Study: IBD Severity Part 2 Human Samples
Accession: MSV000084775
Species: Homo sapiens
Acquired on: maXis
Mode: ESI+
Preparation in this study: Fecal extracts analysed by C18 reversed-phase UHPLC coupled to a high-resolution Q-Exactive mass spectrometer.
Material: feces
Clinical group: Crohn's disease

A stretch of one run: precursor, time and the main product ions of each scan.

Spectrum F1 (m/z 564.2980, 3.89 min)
87.0471 <127>
89.0603 <526>
131.0698 <131>
133.0862 <1000>
137.0651 <121>
173.0809 <236>
177.1128 <499>
180.1044 <144>
217.1024 <224>
239.1494 <251>
243.1228 <218>
261.1338 <346>
262.1357 <94>
265.1353 <137>
287.1488 <192>
303.1416 <93>
305.1588 <267>
331.1723 <159>
349.1827 <231>
350.1862 <113>
365.1526 <92>
371.1641 <92>
393.2072 <299>
419.2318 <157>
437.2342 <319>
481.2659 <138>
556.3074 <233>
556.8090 <284>

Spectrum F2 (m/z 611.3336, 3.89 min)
89.0604 <17>
111.0444 <5>
131.0708 <6>
133.0858 <11>
177.1116 <6>
199.0980 <7>
239.1477 <5>
261.1332 <12>
287.1504 <8>
305.1621 <9>
349.1848 <15>
393.2108 <11>
437.2374 <7>
545.2821 <6>
564.7571 <6>
567.8003 <5>
600.2687 <5>
608.3162 <170>
608.8178 <84>
609.3198 <41>
609.8179 <19>
611.3260 <1000>

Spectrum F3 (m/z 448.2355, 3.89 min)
85.0530 <247>
87.0422 <434>
89.0617 <1000>
99.0435 <399>
116.0737 <510>
129.1034 <295>
133.0853 <586>
138.0630 <283>
144.0781 <391>
151.1001 <235>
155.0713 <391>
166.0855 <323>
168.1038 <343>
177.1139 <263>
180.1034 <446>
217.1118 <331>
263.1385 <610>
293.1837 <323>
304.1273 <347>
305.1653 <263>
322.2225 <251>
329.6823 <227>
349.8863 <239>
361.1053 <231>
380.8203 <251>
401.4215 <247>
445.2126 <367>

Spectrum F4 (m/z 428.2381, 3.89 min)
89.0611 <521>
110.0736 <183>
124.0834 <213>
126.0926 <172>
133.0826 <202>
155.0891 <169>
164.0789 <211>
176.0974 <177>
180.1034 <427>
235.1077 <163>
254.1029 <166>
283.1530 <166>
403.7109 <222>
403.8538 <194>
425.2155 <172>
425.7189 <169>
426.2171 <1000>
426.7196 <341>

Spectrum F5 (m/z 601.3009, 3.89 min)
87.0441 <40>
89.0603 <137>
133.0870 <164>
177.1128 <78>
217.1062 <62>
243.1283 <32>
261.1305 <94>
305.1575 <64>
349.1830 <87>
393.2100 <89>
437.2355 <101>
470.2610 <33>
567.2985 <1000>
567.8002 <515>
568.3003 <187>
568.8029 <89>
575.2831 <288>
575.7831 <216>
576.2792 <68>
576.7867 <34>
578.2883 <44>

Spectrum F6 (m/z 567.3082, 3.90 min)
87.0443 <81>
89.0605 <396>
111.0443 <68>
131.0727 <45>
133.0866 <459>
134.0895 <75>
155.0703 <84>
173.0801 <50>
175.0969 <42>
177.1130 <184>
195.1229 <108>
199.0980 <73>
217.1055 <50>
221.1399 <53>
239.1468 <46>
243.1268 <67>
283.1765 <63>
287.1509 <86>
305.1567 <84>
331.1753 <87>
393.2071 <56>
437.2350 <79>
481.2614 <53>
564.2891 <1000>
564.7929 <542>
565.2903 <276>
565.7929 <63>

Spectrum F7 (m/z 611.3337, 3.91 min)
89.0598 <16>
133.0871 <39>
175.0975 <7>
177.1143 <8>
180.1021 <8>
195.1214 <6>
217.1033 <5>
239.1489 <7>
261.1352 <9>
305.1515 <5>
393.2150 <11>
437.2322 <15>
481.2574 <10>
525.2918 <6>
590.3097 <5>
600.3268 <8>
608.3175 <126>
608.8178 <76>
609.3138 <42>
609.8181 <17>
611.3250 <1000>

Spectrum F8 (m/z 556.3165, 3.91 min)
87.0450 <171>
89.0618 <774>
95.0503 <108>
120.0838 <127>
133.0872 <1000>
144.0780 <158>
155.0686 <104>
166.0889 <133>
173.0824 <125>
175.0961 <118>
177.1134 <357>
180.1056 <223>
199.0966 <172>
217.1053 <506>
221.1118 <110>
243.1237 <211>
261.1309 <358>
265.1377 <141>
305.1562 <560>
331.1747 <139>
349.1839 <609>
350.1883 <194>
393.2105 <697>
394.2131 <132>
437.2340 <582>
481.2612 <254>
503.2507 <103>
521.2511 <102>

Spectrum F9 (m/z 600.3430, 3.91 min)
89.0601 <406>
113.0604 <64>
133.0867 <320>
166.0897 <49>
173.0809 <53>
177.1127 <150>
180.1052 <69>
199.0967 <68>
217.1060 <141>
261.1304 <263>
305.1571 <171>
349.1849 <176>
350.1870 <52>
357.1748 <78>
393.2094 <232>
437.2372 <148>
438.2381 <55>
481.2699 <141>
567.2988 <1000>
567.8004 <618>
568.3030 <175>
568.8137 <83>
575.2803 <608>
575.7853 <301>
576.2836 <158>
578.2949 <47>
597.3032 <168>
597.8094 <87>

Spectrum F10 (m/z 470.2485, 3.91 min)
89.0612 <202>
111.0447 <152>
126.0904 <159>
129.1012 <153>
133.0883 <106>
265.1555 <89>
270.1577 <120>
277.0974 <98>
305.1981 <94>
342.8565 <92>
346.1636 <102>
422.1171 <127>
423.1648 <98>
437.2407 <170>
439.2448 <95>
455.1530 <92>
467.2345 <1000>
467.3407 <94>
467.7345 <664>
468.2353 <273>
468.7385 <116>

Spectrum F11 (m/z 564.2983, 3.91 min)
73.0294 <44>
87.0447 <46>
89.0609 <284>
107.0708 <42>
111.0457 <39>
113.0595 <35>
131.0700 <44>
133.0873 <520>
134.0898 <34>
151.0967 <50>
155.0725 <59>
175.0936 <48>
177.1124 <173>
195.1248 <56>
199.0979 <56>
217.1086 <37>
225.1123 <40>
239.1495 <100>
243.1237 <122>
261.1316 <81>
287.1532 <114>
305.1585 <36>
327.2029 <41>
331.1773 <106>
375.1984 <41>
393.2076 <37>
437.2390 <72>
564.2905 <1000>

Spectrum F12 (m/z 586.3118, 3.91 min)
89.0605 <70>
133.0874 <137>
155.0716 <25>
173.0786 <19>
177.1138 <61>
180.1038 <21>
199.0991 <23>
217.1063 <31>
221.1427 <16>
240.1565 <13>
243.1216 <24>
261.1322 <48>
283.1694 <15>
287.1490 <30>
305.1566 <54>
306.1577 <12>
327.1995 <14>
331.1771 <33>
349.1806 <28>
375.2037 <16>
393.2090 <32>
419.2274 <21>
437.2397 <37>
481.2589 <29>
525.2905 <21>
578.3246 <51>
578.8265 <30>
586.3030 <1000>

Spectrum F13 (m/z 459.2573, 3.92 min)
89.0602 <186>
99.0431 <94>
111.0462 <61>
124.0741 <49>
133.0882 <88>
153.0733 <50>
166.0868 <1000>
167.0946 <89>
177.1151 <69>
180.0991 <66>
251.0781 <49>
256.9017 <61>
259.1198 <50>
274.0941 <242>
293.1903 <50>
332.0997 <60>
333.1227 <56>
334.1233 <113>
348.0778 <75>
375.1985 <79>
377.2120 <73>
393.2032 <59>
399.1784 <84>
400.1876 <61>
413.2025 <59>
435.2229 <53>
437.2409 <52>
457.2053 <60>

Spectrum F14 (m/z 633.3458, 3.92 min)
89.0610 <14>
133.0866 <22>
177.1136 <6>
217.1043 <9>
239.1500 <6>
261.1345 <8>
262.1335 <12>
305.1584 <9>
327.1598 <5>
393.2105 <20>
525.2868 <6>
567.2465 <5>
567.2950 <15>
567.7876 <9>
586.2729 <11>
586.7698 <5>
587.2235 <5>
622.3400 <8>
623.3452 <9>
630.3307 <119>
630.8329 <81>
631.3318 <36>
631.8270 <18>
633.3382 <1000>

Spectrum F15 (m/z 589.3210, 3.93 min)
87.0458 <47>
89.0603 <157>
133.0866 <257>
177.1140 <115>
195.1241 <41>
261.1334 <55>
305.1586 <48>
331.1739 <45>
349.1823 <38>
393.2105 <70>
437.2359 <68>
481.2601 <58>
586.3035 <1000>
586.8055 <543>
587.3066 <340>
587.8098 <73>

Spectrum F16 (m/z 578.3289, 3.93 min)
87.0446 <155>
89.0606 <585>
111.0434 <99>
133.0869 <1000>
134.0878 <94>
155.0703 <70>
173.0801 <125>
177.1130 <381>
199.0962 <183>
217.1054 <242>
239.1484 <70>
243.1217 <173>
261.1318 <374>
283.1742 <73>
287.1505 <214>
305.1571 <478>
306.1621 <122>
331.1720 <82>
349.1833 <340>
350.1905 <76>
393.2088 <396>
437.2365 <475>
438.2427 <145>
481.2617 <243>
521.2509 <92>
525.3004 <82>
565.2800 <123>
578.3206 <193>

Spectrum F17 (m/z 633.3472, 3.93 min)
89.0593 <11>
133.0854 <27>
177.1138 <14>
180.1011 <5>
221.1391 <7>
239.1506 <6>
261.1288 <5>
305.1566 <8>
349.1828 <10>
375.1978 <7>
393.2089 <8>
419.2303 <8>
437.2365 <16>
481.2573 <6>
567.3031 <10>
619.2999 <7>
622.8475 <12>
630.3306 <121>
630.8303 <99>
631.3300 <59>
631.8355 <15>
633.3383 <1000>

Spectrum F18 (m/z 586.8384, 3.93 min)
87.0456 <129>
89.0611 <566>
90.0620 <68>
111.0451 <114>
129.0540 <82>
131.0730 <68>
133.0869 <1000>
134.0899 <82>
175.0975 <102>
177.1133 <343>
195.1236 <82>
199.0973 <141>
217.1039 <93>
239.1469 <124>
243.1242 <106>
261.1320 <126>
287.1503 <81>
305.1591 <215>
331.1739 <103>
349.1815 <158>
375.2010 <105>
393.2126 <125>
419.2270 <71>
437.2358 <161>
481.2600 <186>
525.2886 <85>
578.3189 <136>
578.8285 <82>

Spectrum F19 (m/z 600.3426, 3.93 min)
87.0463 <115>
89.0608 <488>
131.0717 <111>
133.0868 <1000>
134.0909 <78>
155.0681 <91>
173.0808 <111>
177.1112 <197>
199.0965 <133>
217.1059 <308>
261.1318 <308>
265.1356 <107>
265.1584 <72>
287.1460 <108>
305.1592 <255>
327.2032 <69>
349.1821 <367>
393.2113 <242>
437.2348 <248>
481.2629 <197>
525.2916 <86>
565.2783 <78>
567.2947 <251>
567.7965 <222>
575.2796 <170>
575.7953 <88>
597.3021 <145>
600.3365 <145>

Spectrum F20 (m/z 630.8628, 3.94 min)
87.0447 <140>
89.0612 <522>
133.0869 <1000>
173.0782 <141>
177.1121 <385>
217.1043 <96>
221.1105 <130>
239.1509 <196>
243.1235 <116>
261.1324 <125>
283.1690 <114>
287.1499 <133>
305.1567 <242>
327.2006 <111>
331.1668 <127>
349.1832 <371>
375.2012 <153>
393.2067 <312>
437.2320 <113>
521.3036 <150>
521.7937 <106>
525.2908 <143>
586.2609 <116>
586.7911 <98>
597.3064 <111>
622.3398 <114>
622.8516 <170>
628.3073 <129>

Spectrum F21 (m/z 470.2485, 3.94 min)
87.0461 <240>
89.0620 <1000>
133.0875 <393>
137.0599 <368>
144.0758 <364>
156.0757 <351>
166.0881 <318>
178.1192 <302>
180.1024 <388>
224.9963 <269>
232.1440 <289>
286.8831 <244>
300.1374 <331>
345.1332 <293>
371.1602 <256>
453.2540 <277>
468.2397 <277>

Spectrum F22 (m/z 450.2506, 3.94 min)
70.0677 <188>
89.0577 <113>
114.0654 <136>
126.0922 <148>
133.0857 <143>
168.1003 <204>
177.1138 <127>
180.1012 <102>
238.1084 <104>
251.0918 <111>
259.1342 <111>
276.1556 <166>
277.0917 <157>
288.1253 <118>
305.0440 <104>
307.1274 <104>
313.1302 <134>
322.2124 <104>
329.1572 <111>
360.1552 <106>
422.2379 <118>
429.8839 <148>
434.3118 <111>
436.7227 <121>
447.2902 <136>
448.2294 <1000>
448.7351 <518>

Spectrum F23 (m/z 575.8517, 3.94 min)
87.0439 <109>
89.0602 <896>
129.0520 <142>
131.0730 <143>
133.0865 <1000>
134.0899 <99>
173.0794 <202>
177.1127 <435>
199.1013 <114>
217.1045 <368>
243.1218 <121>
261.1302 <373>
305.1592 <317>
331.1715 <161>
349.1830 <522>
350.1851 <116>
375.1985 <115>
393.2091 <526>
394.2195 <112>
415.2576 <102>
437.2354 <661>
438.2390 <122>
477.2319 <132>
481.2641 <503>
503.2469 <93>
525.2907 <150>
565.2951 <157>
574.2891 <297>

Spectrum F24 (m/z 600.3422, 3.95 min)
87.0448 <68>
89.0610 <617>
111.0450 <69>
133.0866 <1000>
155.0727 <148>
157.0863 <65>
166.0899 <86>
173.0808 <95>
175.1002 <73>
177.1129 <296>
199.0970 <106>
217.1077 <192>
243.1245 <115>
261.1321 <407>
265.1351 <107>
287.1494 <150>
305.1583 <381>
306.1599 <113>
331.1730 <110>
349.1849 <360>
393.2091 <353>
394.2158 <80>
437.2364 <368>
477.2322 <89>
481.2599 <183>
525.2869 <150>
567.2956 <85>
567.7969 <81>

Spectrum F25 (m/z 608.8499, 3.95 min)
87.0456 <114>
89.0605 <822>
133.0878 <1000>
134.0927 <100>
155.0694 <213>
166.0910 <93>
177.1124 <324>
195.1221 <120>
199.0966 <99>
217.1076 <223>
221.1103 <140>
243.1225 <227>
261.1328 <201>
283.1751 <138>
287.1483 <203>
305.1580 <291>
327.2005 <122>
331.1731 <195>
349.1847 <240>
375.2022 <89>
393.2106 <217>
419.2285 <124>
437.2390 <250>
481.2612 <227>
600.3347 <357>
600.8336 <202>
601.3279 <89>
607.2845 <112>

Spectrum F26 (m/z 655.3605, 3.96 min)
89.0611 <107>
95.0496 <42>
133.0857 <238>
173.0775 <43>
177.1128 <130>
217.1085 <41>
287.1495 <61>
305.1573 <52>
349.1856 <64>
375.2015 <46>
393.2051 <51>
437.2363 <79>
438.2398 <46>
481.2618 <65>
525.2860 <40>
589.3127 <75>
589.8148 <97>
608.2888 <115>
609.3083 <74>
622.0269 <40>
627.2888 <40>
644.3510 <41>
644.8558 <52>
652.3413 <1000>
652.8430 <637>
653.3427 <297>
653.8356 <118>

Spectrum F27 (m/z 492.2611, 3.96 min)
86.0985 <31>
164.0827 <18>
180.1012 <23>
301.1520 <21>
302.1361 <18>
320.1134 <21>
347.1679 <18>
349.1405 <25>
393.2104 <20>
406.8811 <18>
430.1824 <17>
489.2418 <53>
489.5302 <19>
489.7549 <43>
490.2073 <21>
490.2682 <29>
492.2560 <1000>

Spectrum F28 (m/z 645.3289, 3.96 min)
87.0440 <30>
89.0611 <132>
133.0871 <248>
155.0714 <41>
177.1133 <95>
217.1071 <55>
261.1352 <100>
287.1486 <34>
305.1589 <102>
306.1612 <39>
349.1877 <101>
375.2027 <31>
393.2101 <110>
394.2116 <31>
437.2366 <100>
481.2591 <35>
525.2881 <33>
611.3255 <1000>
611.8254 <568>
612.3267 <289>
612.8328 <82>
619.3071 <496>
619.8091 <240>
620.3087 <149>
622.3179 <42>
622.8177 <70>
623.3171 <37>

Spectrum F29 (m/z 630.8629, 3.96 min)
87.0453 <82>
89.0605 <692>
90.0658 <70>
111.0471 <73>
133.0874 <1000>
134.0913 <97>
175.0977 <123>
177.1126 <391>
195.1231 <104>
217.1043 <69>
221.1403 <70>
239.1504 <131>
243.1269 <82>
261.1282 <60>
265.1603 <58>
283.1742 <115>
287.1490 <74>
288.1520 <63>
305.1578 <139>
331.1779 <124>
349.1835 <77>
371.2250 <148>
393.2093 <114>
415.2500 <70>
419.2254 <76>
437.2310 <95>
481.2656 <80>
620.2936 <61>

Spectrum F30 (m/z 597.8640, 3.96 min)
89.0609 <598>
111.0461 <88>
131.0720 <123>
133.0866 <1000>
155.0732 <115>
173.0800 <141>
175.0949 <91>
177.1141 <365>
217.1059 <352>
221.1403 <113>
243.1213 <148>
261.1304 <320>
265.1325 <90>
287.1484 <243>
288.1550 <84>
305.1592 <366>
331.1740 <111>
349.1837 <509>
393.2094 <573>
419.2236 <85>
433.2028 <80>
437.2359 <484>
438.2379 <80>
481.2677 <261>
525.2924 <184>
565.2871 <111>
575.2837 <80>
596.3017 <396>

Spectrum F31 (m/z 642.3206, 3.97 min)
87.0464 <48>
89.0609 <295>
133.0871 <344>
175.0986 <44>
177.1130 <198>
217.1056 <71>
221.1433 <73>
243.1232 <121>
261.1302 <144>
283.1801 <54>
287.1504 <91>
305.1586 <137>
349.1802 <124>
350.1836 <63>
393.2091 <171>
419.2252 <51>
437.2357 <151>
481.2564 <66>
602.0189 <80>
611.3242 <1000>
611.8257 <521>
612.3353 <85>
619.3056 <649>
619.8089 <345>
620.3126 <150>
622.3178 <58>
640.3299 <119>
642.3292 <54>

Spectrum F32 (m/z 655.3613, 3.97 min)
87.0438 <54>
89.0609 <207>
133.0867 <456>
134.0922 <48>
155.0705 <55>
177.1120 <178>
217.1072 <40>
221.1445 <41>
239.1538 <41>
261.1353 <68>
283.1796 <36>
305.1573 <82>
327.1989 <42>
349.1823 <62>
375.1978 <56>
393.2119 <68>
419.2303 <39>
437.2359 <73>
481.2626 <106>
507.2818 <36>
525.2819 <70>
589.8123 <35>
644.3551 <41>
644.8671 <45>
652.3419 <1000>
652.8422 <705>
653.3459 <350>
653.8463 <228>

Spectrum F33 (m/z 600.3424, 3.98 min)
87.0472 <124>
89.0602 <1000>
111.0450 <107>
133.0872 <992>
151.0963 <99>
155.0739 <200>
173.0815 <91>
175.0957 <93>
177.1132 <379>
195.1236 <90>
199.0972 <104>
217.1062 <219>
221.1367 <88>
239.1487 <135>
243.1225 <127>
261.1310 <496>
305.1599 <276>
327.1744 <100>
349.1847 <450>
393.2091 <285>
419.2338 <113>
437.2378 <484>
438.2395 <92>
481.2609 <292>
482.2608 <103>
525.2829 <175>
566.2938 <85>
597.3066 <88>

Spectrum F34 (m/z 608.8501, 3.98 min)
87.0443 <154>
89.0607 <529>
95.0499 <78>
111.0461 <49>
133.0871 <1000>
134.0920 <68>
155.0704 <111>
175.0962 <62>
177.1128 <390>
195.1255 <92>
199.0950 <75>
225.1120 <54>
239.1517 <124>
243.1223 <136>
261.1332 <87>
283.1778 <102>
287.1488 <101>
327.2018 <67>
331.1774 <178>
349.1888 <90>
375.2034 <106>
393.2083 <68>
415.2553 <45>
419.2266 <75>
437.2361 <63>
481.2609 <57>
525.2901 <45>
600.3299 <67>

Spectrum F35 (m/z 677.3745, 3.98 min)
89.0607 <15>
133.0878 <17>
177.1126 <8>
178.1156 <7>
180.1030 <14>
218.1009 <7>
239.1472 <8>
261.1356 <7>
303.1687 <10>
305.1563 <15>
349.1825 <10>
393.2076 <8>
437.2420 <9>
481.2534 <7>
569.3075 <7>
611.3276 <48>
611.8211 <23>
612.3359 <7>
612.8431 <7>
630.2989 <18>
630.7953 <14>
631.3040 <15>
666.8925 <9>
674.3537 <126>
674.8566 <120>
675.3546 <57>
675.8600 <38>
677.3646 <1000>

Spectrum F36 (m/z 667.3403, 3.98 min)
89.0608 <110>
133.0856 <172>
137.0600 <34>
177.1135 <74>
243.1236 <34>
261.1310 <37>
305.1561 <104>
349.1870 <135>
375.2016 <40>
393.2100 <72>
394.2149 <32>
419.2300 <31>
437.2394 <112>
438.2437 <38>
481.2610 <61>
482.2650 <52>
633.3390 <1000>
633.8403 <772>
634.3409 <225>
634.8426 <85>
635.3411 <47>
641.3193 <562>
641.8192 <329>
642.3219 <136>
642.8166 <44>
643.3184 <30>
644.3254 <72>
664.3290 <33>

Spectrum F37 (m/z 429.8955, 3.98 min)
84.0836 <114>
126.0963 <185>
180.1029 <1000>
181.1053 <340>
189.0447 <94>
226.9511 <96>
277.0962 <133>
299.0969 <93>
305.1819 <128>
341.1329 <202>
389.1714 <89>
393.1967 <96>
427.8843 <469>
428.2110 <165>
429.8903 <719>

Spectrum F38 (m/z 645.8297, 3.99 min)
89.0609 <234>
133.0869 <281>
137.0626 <44>
173.0766 <41>
177.1115 <86>
217.1044 <99>
261.1322 <140>
262.1344 <58>
287.1478 <73>
305.1591 <143>
331.1763 <46>
349.1840 <102>
393.2100 <200>
394.2204 <47>
437.2388 <188>
481.2610 <128>
525.2840 <75>
569.3132 <48>
611.3257 <604>
611.8250 <327>
612.3282 <118>
613.3325 <47>
619.3082 <205>
619.8073 <169>
620.3027 <45>
621.3007 <41>
634.3311 <54>
644.0110 <1000>

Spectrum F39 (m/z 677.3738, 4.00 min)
89.0611 <17>
133.0876 <57>
134.0907 <9>
175.0966 <7>
177.1133 <20>
195.1249 <9>
221.1407 <11>
261.1342 <11>
283.1793 <8>
305.1621 <16>
327.2071 <7>
349.1820 <8>
371.2292 <8>
393.2128 <13>
415.2520 <7>
419.2241 <7>
438.2259 <7>
463.2527 <8>
481.2577 <8>
569.3130 <6>
656.3353 <7>
666.3754 <10>
666.8648 <7>
674.3524 <117>
674.8572 <106>
675.3583 <52>
675.8594 <20>
677.3637 <1000>

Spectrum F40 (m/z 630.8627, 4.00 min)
87.0452 <65>
89.0609 <398>
131.0703 <65>
133.0871 <1000>
155.0721 <91>
175.0990 <64>
177.1125 <377>
199.0992 <68>
219.1275 <61>
221.1381 <79>
239.1519 <102>
243.1230 <128>
261.1311 <74>
265.1641 <54>
283.1780 <79>
287.1471 <153>
305.1555 <133>
327.2037 <150>
331.1732 <133>
349.1840 <107>
371.2292 <68>
375.2031 <96>
393.2101 <127>
419.2318 <61>
437.2362 <146>
481.2614 <112>
622.3445 <93>
622.8490 <118>

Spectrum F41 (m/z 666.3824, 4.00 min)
89.0615 <196>
90.0649 <49>
131.0719 <78>
133.0871 <339>
137.0598 <72>
177.1130 <168>
217.1087 <78>
221.1399 <66>
239.1559 <49>
261.1282 <94>
305.1559 <141>
331.1742 <63>
349.1842 <162>
393.2117 <152>
437.2348 <119>
481.2641 <156>
525.2925 <55>
569.3160 <55>
633.3380 <1000>
633.8389 <507>
634.3425 <249>
634.8463 <98>
641.3214 <558>
641.8213 <340>
642.3259 <83>
653.3363 <46>
663.3445 <125>
666.3756 <68>

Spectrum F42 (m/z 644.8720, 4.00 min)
87.0449 <98>
89.0607 <653>
131.0733 <129>
133.0870 <1000>
175.0983 <95>
177.1138 <318>
199.0961 <96>
217.1051 <197>
221.1372 <87>
243.1239 <86>
261.1308 <284>
287.1520 <95>
305.1565 <196>
331.1726 <84>
349.1846 <342>
393.2121 <260>
419.2260 <92>
437.2370 <348>
438.2389 <96>
481.2625 <200>
482.2682 <100>
525.2843 <103>
611.3207 <275>
611.8269 <85>
619.3134 <82>
619.8088 <89>
641.3287 <99>
644.8655 <217>

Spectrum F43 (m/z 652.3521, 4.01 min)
87.0455 <96>
89.0605 <769>
133.0867 <1000>
155.0704 <149>
173.0791 <59>
177.1133 <511>
178.1167 <60>
195.1270 <90>
221.1381 <156>
243.1241 <80>
261.1344 <208>
283.1809 <85>
287.1501 <96>
305.1599 <144>
327.2050 <98>
331.1732 <203>
349.1842 <110>
371.2304 <109>
375.2054 <147>
393.2145 <247>
419.2303 <94>
437.2381 <89>
481.2652 <121>
482.2684 <69>
525.2908 <77>
644.3610 <455>
644.8602 <364>
645.3748 <125>

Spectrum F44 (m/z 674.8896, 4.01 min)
87.0445 <122>
89.0606 <438>
133.0866 <1000>
175.0939 <76>
177.1137 <396>
180.1013 <114>
217.1089 <105>
221.1409 <135>
239.1457 <120>
265.1708 <110>
283.1741 <223>
287.1489 <101>
305.1531 <80>
327.1999 <200>
331.1729 <85>
349.1785 <133>
375.2048 <110>
393.2134 <124>
415.2504 <76>
437.2383 <172>
459.2762 <89>
463.2498 <85>
481.2579 <157>
525.3060 <106>
633.8338 <108>
640.3286 <89>
666.3640 <176>
666.8615 <125>

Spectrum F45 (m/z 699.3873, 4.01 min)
89.0621 <16>
133.0860 <31>
177.1138 <17>
239.1497 <8>
261.1354 <13>
331.1746 <6>
349.1836 <16>
375.1997 <10>
393.2047 <12>
437.2322 <8>
481.2561 <11>
569.3206 <6>
622.0332 <8>
633.3391 <27>
633.8428 <18>
634.3428 <7>
644.0104 <21>
652.3136 <29>
652.8114 <21>
653.3111 <6>
663.3356 <7>
688.3834 <14>
689.3854 <9>
696.3683 <133>
696.8749 <81>
697.3701 <51>
697.8829 <16>
699.3773 <1000>

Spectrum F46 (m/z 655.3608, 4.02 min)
87.0449 <7>
89.0607 <34>
133.0867 <50>
177.1138 <20>
283.1755 <8>
287.1499 <6>
305.1613 <8>
393.2126 <7>
437.2360 <10>
644.3596 <10>
644.8632 <7>
652.3425 <138>
652.8463 <97>
653.3441 <44>
653.8492 <16>
655.3515 <1000>

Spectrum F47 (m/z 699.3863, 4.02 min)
89.0600 <32>
131.0709 <10>
133.0866 <66>
166.0905 <7>
177.1123 <19>
217.1044 <8>
221.1406 <7>
261.1301 <8>
287.1505 <11>
305.1600 <12>
327.2050 <13>
331.1803 <7>
349.1888 <17>
371.2255 <7>
393.2121 <11>
437.2327 <10>
481.2622 <11>
525.2907 <8>
526.2940 <7>
633.3286 <11>
644.0201 <14>
652.8124 <7>
688.3860 <10>
696.3724 <140>
696.8707 <103>
697.3760 <41>
697.8638 <24>
699.3771 <1000>

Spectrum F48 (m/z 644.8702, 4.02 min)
87.0438 <100>
89.0605 <628>
133.0875 <1000>
134.0892 <97>
177.1140 <371>
195.1250 <110>
199.0972 <137>
217.1057 <146>
221.1412 <74>
239.1505 <85>
243.1234 <214>
261.1320 <419>
287.1494 <182>
305.1589 <383>
331.1767 <86>
349.1838 <426>
393.2117 <325>
394.2149 <99>
437.2353 <446>
438.2422 <124>
481.2619 <379>
482.2646 <97>
525.2850 <216>
526.2969 <107>
565.2803 <80>
569.3120 <111>
613.3343 <75>
641.3384 <70>

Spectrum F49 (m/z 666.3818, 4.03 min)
87.0447 <131>
89.0609 <533>
131.0715 <146>
133.0872 <1000>
134.0898 <83>
155.0708 <123>
175.0985 <85>
177.1131 <507>
199.0985 <205>
217.1056 <240>
261.1338 <338>
305.1580 <257>
349.1815 <217>
375.2016 <85>
393.2106 <251>
437.2372 <430>
481.2604 <256>
525.2889 <172>
609.3004 <96>
633.3424 <356>
633.8423 <287>
634.3371 <120>
641.3215 <209>
653.3331 <87>
662.8356 <95>
663.3399 <191>
663.8476 <216>
664.3268 <83>

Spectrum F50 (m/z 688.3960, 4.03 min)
89.0604 <326>
133.0871 <479>
177.1132 <255>
199.0963 <89>
217.1084 <94>
261.1350 <133>
287.1510 <89>
305.1566 <236>
349.1828 <178>
393.2085 <179>
419.2291 <75>
437.2390 <167>
438.2396 <68>
481.2621 <108>
525.2864 <103>
569.3151 <83>
655.3510 <1000>
655.8539 <763>
656.3523 <214>
656.8542 <93>
663.3348 <636>
663.8360 <585>
664.3279 <108>
666.3405 <83>
684.8554 <65>
685.3510 <182>
685.8593 <67>
686.3532 <67>

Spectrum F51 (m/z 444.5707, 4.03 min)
110.0713 <165>
126.0902 <224>
133.0873 <303>
153.0597 <157>
166.0880 <170>
183.0826 <216>
192.1047 <159>
263.0432 <181>
293.1864 <333>
301.1525 <205>
306.1568 <195>
322.1346 <181>
343.1297 <154>
349.1854 <308>
369.1183 <176>
378.9750 <168>
393.2018 <303>
394.8552 <168>
427.1929 <159>
437.2374 <260>
442.2065 <165>
442.8955 <1000>
